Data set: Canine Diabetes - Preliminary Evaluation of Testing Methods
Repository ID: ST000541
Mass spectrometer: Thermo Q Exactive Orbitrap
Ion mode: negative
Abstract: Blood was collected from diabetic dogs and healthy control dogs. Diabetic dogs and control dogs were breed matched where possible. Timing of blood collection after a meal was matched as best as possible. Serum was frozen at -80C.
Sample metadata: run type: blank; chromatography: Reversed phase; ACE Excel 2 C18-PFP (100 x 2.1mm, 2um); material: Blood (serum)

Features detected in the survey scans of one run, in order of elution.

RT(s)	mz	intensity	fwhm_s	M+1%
601	713.1842	7.2e4	1	-
601	426.0491	1.7e5	3	29
601	400.0482	9.7e4	2	-
601	155.0714	7.5e4	2	-
601	364.0795	4.9e4	1	-
601	171.0663	4.5e4	1	-
601	365.0960	2.6e5	3	20
601	478.0639	1.7e5	2	21
601	600.2562	1.2e5	2	33
601	82.9714	7.9e4	52	-
601	484.0819	5.3e4	2	-
601	394.1108	4.4e4	3	-
601	652.2175	3.7e4	3	-
601	412.0811	3.6e4	3	-
602	448.0310	3.9e4	1	-
602	406.0654	7.5e4	2	-
602	622.2389	7.1e4	2	-
602	455.1052	4.8e4	2	-
602	128.8779	3.2e4	13	-
602	387.1173	2.0e5	2	25
602	241.1065	4.2e4	2	-
602	209.0366	4.1e4	3	-
602	377.0885	4.0e4	2	-
602	171.1028	3.8e4	3	-
602	90.9802	3.7e4	13	-
603	152.9785	6.8e4	43	-
603	211.0973	5.2e4	2	-
603	121.9441	5.0e4	51	-
603	449.0879	4.5e4	2	-
603	243.1598	3.5e4	2	-
603	197.9631	1.0e5	50	-
603	176.9603	6.2e4	84	-
603	186.0407	5.8e4	2	-
603	170.9442	8.7e4	82	-
603	260.1137	7.6e4	2	13
604	347.2437	2.7e5	2	19
604	92.9276	7.6e4	51	-
604	154.9741	3.9e4	36	-
604	269.1395	3.9e4	2	19
604	121.0519	4.0e4	3	-
605	361.1403	1.2e5	2	19
605	253.1079	5.1e4	4	-
606	107.0361	1.1e5	3	-
606	122.0361	1.1e5	3	-
606	163.0625	7.1e4	2	-
606	148.0516	5.2e4	3	-
606	152.0465	5.1e4	2	-
606	127.0512	3.6e4	4	-
606	92.9745	3.7e4	51	-
606	175.9594	1.6e5	83	-
606	304.9138	1.2e5	51	-
606	234.9114	3.6e4	51	-
607	166.9243	1.8e5	83	-
607	154.8986	4.9e4	50	-
607	156.8954	3.4e4	50	-
608	98.0244	7.4e4	7	-
608	122.0361	1.1e5	1	-
608	136.0517	1.1e5	1	-
608	163.0625	7.3e4	1	-
608	148.0516	6.4e4	1	-
608	152.0466	5.1e4	1	-
608	127.0513	4.4e4	1	-
608	121.0519	3.9e4	2	-
608	96.9598	3.7e4	7	-
608	123.0202	3.3e4	2	-
608	143.0353	6.8e4	3	-
608	309.1011	3.3e4	5	-
608	104.9537	2.0e5	83	-
608	186.0407	5.9e4	2	-
608	260.1138	5.5e4	2	-
608	257.1393	4.2e4	2	-
609	232.9145	9.1e4	51	-
609	372.9012	3.6e4	50	-
610	310.9308	1.2e5	51	-
610	136.9098	5.4e4	83	-
610	94.9247	5.2e4	51	-
610	98.0244	7.1e4	3	-
611	137.0357	4.7e4	5	-
611	116.0352	4.2e4	76	-
611	93.0074	9.4e4	6	-
611	159.0673	3.8e4	4	-
611	88.0036	1.3e5	55	-
611	269.1394	4.3e4	2	-
612	140.0468	6.8e4	4	-
612	533.1300	5.2e4	2	29
612	91.0296	4.9e4	12	-
612	98.0245	8.4e4	21	-
613	164.9569	9.0e4	83	-
614	215.1286	1.1e5	2	12
614	347.2437	2.0e5	2	19
614	159.1025	4.7e4	7	-
614	300.9020	3.5e4	50	-
615	93.0074	9.4e4	1	-
615	158.9785	1.8e5	84	-
615	91.0295	4.6e4	2	-
615	181.0870	3.7e4	4	-
615	178.9489	1.1e5	83	-
616	176.9520	3.4e4	83	-
616	213.1132	7.1e4	2	14
616	316.9476	5.6e4	50	-
